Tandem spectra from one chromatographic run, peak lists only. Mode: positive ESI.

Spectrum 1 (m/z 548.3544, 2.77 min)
++++ (above 50% of base peak): 503.305 | +++ (15-50%): 89.059, 133.081, 177.108, 221.136 | ++ (4-15%): 160.091, 239.143, 263.169, 265.160, 283.175, 307.187, 321.049, 374.914, 504.313, 505.303, 530.312, 539.003, 545.339

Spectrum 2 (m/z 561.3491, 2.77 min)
++++ (above 50% of base peak): 262.163, 350.216, 544.330 | +++ (15-50%): 218.137, 306.193, 394.244, 438.271, 545.332 | ++ (4-15%): 120.071, 129.099, 162.110, 296.030, 307.191, 351.221, 454.261, 477.311, 526.316, 548.091

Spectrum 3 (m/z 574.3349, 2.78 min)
++++ (above 50% of base peak): 574.341 | +++ (15-50%): 204.117, 248.148, 292.177, 336.199, 380.229, 424.252 | ++ (4-15%): 94.073, 201.135, 293.170, 337.201, 352.236, 381.220, 382.250, 444.274, 468.283, 546.342, 556.347

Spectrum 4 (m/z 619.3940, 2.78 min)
++++ (above 50% of base peak): 574.340 | +++ (15-50%): 336.197, 380.231, 424.251, 575.344 | ++ (4-15%): 204.120, 248.147, 292.176, 299.918, 303.173, 381.234, 397.269, 425.257, 468.273, 546.343, 604.366, 615.940, 619.402

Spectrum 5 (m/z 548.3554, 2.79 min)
++++ (above 50% of base peak): 548.362 | +++ (15-50%): 503.305 | ++ (4-15%): 133.082, 177.111, 504.313 | + (below 4%): 131.067, 143.111, 163.106, 221.134, 239.148, 259.092, 353.212, 417.268, 459.289, 491.789, 530.266, 530.312, 532.337

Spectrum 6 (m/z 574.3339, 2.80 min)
++++ (above 50% of base peak): 574.341 | +++ (15-50%): 292.174, 336.204, 380.225 | ++ (4-15%): 133.085, 174.097, 204.128, 248.145, 320.192, 352.234, 381.234, 421.185, 424.251, 546.342 | + (below 4%): 176.131, 249.150, 293.176, 547.347

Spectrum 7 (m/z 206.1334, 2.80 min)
++++ (above 50% of base peak): 206.136 | +++ (15-50%): 170.113 | ++ (4-15%): 85.065, 102.050, 188.098, 201.978

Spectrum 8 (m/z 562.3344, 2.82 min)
++++ (above 50% of base peak): 562.341 | +++ (15-50%): 517.289 | ++ (4-15%): 87.038, 103.040, 178.111, 179.118, 202.125, 238.105, 304.104, 306.183, 357.220, 363.133, 394.239, 431.189, 496.262, 518.289, 544.318, 560.328

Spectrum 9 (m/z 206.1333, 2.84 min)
++++ (above 50% of base peak): 188.130 | +++ (15-50%): 76.072, 102.049, 143.993, 170.122, 174.070, 178.996 | ++ (4-15%): 131.097

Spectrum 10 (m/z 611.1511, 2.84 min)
++++ (above 50% of base peak): 303.047 | +++ (15-50%): 304.048, 609.304 | ++ (4-15%): 97.031, 129.050, 133.082, 164.116, 185.090, 305.057, 313.179, 315.009, 465.096, 466.111, 484.301, 552.293, 580.000, 592.322, 609.239

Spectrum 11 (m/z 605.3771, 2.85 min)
++++ (above 50% of base peak): 588.359 | +++ (15-50%): 262.162, 306.187, 350.212, 394.243, 589.357 | ++ (4-15%): 218.135, 263.167, 356.176, 358.713, 382.702, 396.269, 438.236, 438.275, 482.296, 547.337, 570.339, 586.293

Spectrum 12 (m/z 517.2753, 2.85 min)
++++ (above 50% of base peak): 170.060, 235.067, 284.165, 295.153, 374.012, 393.312, 414.949, 439.216, 471.208, 501.231 | +++ (15-50%): 267.050, 306.095, 342.016, 425.168, 430.895, 479.278, 495.374, 511.801

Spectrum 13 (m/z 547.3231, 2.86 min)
++++ (above 50% of base peak): 547.329 | +++ (15-50%): 89.057, 133.084, 177.109 | ++ (4-15%): 131.074, 175.092, 221.139, 222.139, 265.166, 309.198, 397.252 | + (below 4%): 113.058, 223.145, 283.174, 415.263, 459.285, 485.296, 531.306

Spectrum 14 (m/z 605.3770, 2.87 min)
++++ (above 50% of base peak): 394.241, 588.359 | +++ (15-50%): 262.163, 306.190, 350.222, 589.364, 590.370 | ++ (4-15%): 218.136, 221.094, 237.124, 308.194, 351.204, 356.027, 438.264, 490.270, 507.044, 547.325, 588.259

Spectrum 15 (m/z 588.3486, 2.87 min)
++++ (above 50% of base peak): 218.137, 585.281 | +++ (15-50%): 89.056, 133.088, 172.109, 262.169, 306.190, 350.223, 351.216, 371.982, 394.251, 395.243, 493.310, 523.857, 547.330, 574.352, 584.636, 586.291

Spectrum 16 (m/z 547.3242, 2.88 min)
++++ (above 50% of base peak): 547.328 | +++ (15-50%): 133.084, 177.108 | ++ (4-15%): 89.055, 89.073, 201.114, 221.139, 240.145, 249.139, 285.136, 334.161, 353.211, 379.025, 397.243, 441.266, 503.297, 530.313, 531.310

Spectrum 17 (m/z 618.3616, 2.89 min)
++++ (above 50% of base peak): 336.203, 380.230, 618.369 | +++ (15-50%): 105.022, 187.106, 202.981, 232.122, 244.920, 280.113, 292.175, 328.980, 358.243, 416.160, 424.252, 540.010, 599.340, 600.639, 602.347

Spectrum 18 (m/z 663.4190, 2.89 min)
++++ (above 50% of base peak): 618.362, 622.025 | +++ (15-50%): 176.126, 190.075, 207.890, 227.079, 229.915, 245.937, 248.144, 291.104, 336.204, 344.139, 352.246, 485.294, 531.290, 608.195, 619.365, 661.596

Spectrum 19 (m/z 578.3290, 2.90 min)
++++ (above 50% of base peak): 578.337 | +++ (15-50%): 103.036, 561.308 | ++ (4-15%): 89.072, 133.070, 177.107, 189.094, 235.119, 249.988, 287.052, 294.187, 319.046, 439.093, 500.308, 513.281, 562.326, 563.319, 576.379

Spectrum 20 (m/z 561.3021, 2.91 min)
++++ (above 50% of base peak): 561.310 | +++ (15-50%): 103.039, 133.084, 161.113, 228.122, 231.062, 235.117, 261.193, 265.162, 280.146, 307.163, 324.104, 328.062, 454.781, 484.040, 547.328, 558.683, 559.285

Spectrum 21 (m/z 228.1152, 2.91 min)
++++ (above 50% of base peak): 228.119 | ++ (4-15%): 131.006, 141.955, 186.957, 210.167 | + (below 4%): 159.967

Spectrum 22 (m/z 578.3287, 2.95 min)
++++ (above 50% of base peak): 386.215, 578.335 | +++ (15-50%): 84.079, 107.086, 129.096, 130.083, 177.107, 193.050, 228.116, 232.151, 253.131, 266.151, 408.270, 447.236, 466.210, 502.280, 530.215, 549.775

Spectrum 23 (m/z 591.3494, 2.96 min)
++++ (above 50% of base peak): 133.085, 177.110 | +++ (15-50%): 89.056, 221.136, 265.164, 353.223, 371.227, 426.274, 459.279, 547.324 | ++ (4-15%): 175.097, 382.243, 397.242, 415.253, 503.306, 575.345, 588.246, 589.570

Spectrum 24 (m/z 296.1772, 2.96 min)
++++ (above 50% of base peak): 133.083 | +++ (15-50%): 89.058, 89.068, 175.971, 178.118, 201.182, 250.937 | ++ (4-15%): 146.095, 177.100, 239.234, 242.046

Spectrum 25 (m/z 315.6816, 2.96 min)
++++ (above 50% of base peak): 90.060, 133.082, 157.133, 164.998, 216.028, 222.142, 251.080, 254.118, 262.125, 263.122, 282.137, 283.173, 296.680 | +++ (15-50%): 177.116, 304.108, 306.700, 307.780, 308.965

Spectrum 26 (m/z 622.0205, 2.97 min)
++++ (above 50% of base peak): 622.029 | +++ (15-50%): 605.337 | ++ (4-15%): 87.044, 103.040, 130.066, 133.083, 175.092, 177.111, 205.116, 265.168, 368.211, 382.246, 393.974, 415.966, 575.328, 606.315, 606.344, 619.323

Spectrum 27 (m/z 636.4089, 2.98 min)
++++ (above 50% of base peak): 636.414 | +++ (15-50%): 106.083, 177.079, 177.107, 177.138, 272.118, 274.097, 296.200, 336.199, 463.756, 630.896, 633.153, 634.297 | ++ (4-15%): 146.998, 186.133, 415.257, 475.254, 629.340

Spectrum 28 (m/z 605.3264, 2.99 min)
++++ (above 50% of base peak): 103.037, 221.141, 605.330 | +++ (15-50%): 133.098, 147.063, 191.087, 219.126, 265.161, 279.149, 283.174, 341.230, 397.254, 456.255, 470.086, 521.586, 556.300, 560.985, 591.362

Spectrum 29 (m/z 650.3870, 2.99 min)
++++ (above 50% of base peak): 91.046, 110.067, 169.063, 218.133, 226.154, 270.102, 287.042, 361.193, 394.254, 427.677, 435.099, 463.552, 474.245, 635.403, 646.608 | +++ (15-50%): 310.128, 439.108, 442.146

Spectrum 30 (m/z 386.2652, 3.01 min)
++++ (above 50% of base peak): 369.249, 370.227 | +++ (15-50%): 103.067, 133.080, 147.101, 176.130, 199.105, 217.149, 251.081, 278.159, 284.886, 291.106, 305.215, 352.245, 355.703, 364.703, 371.707, 380.217

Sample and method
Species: Homo sapiens
MS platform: maXis
Preparation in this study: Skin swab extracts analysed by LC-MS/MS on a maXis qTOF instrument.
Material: skin swab extract
Project: skin swabs
Tags: skin swabs, lesions
Repository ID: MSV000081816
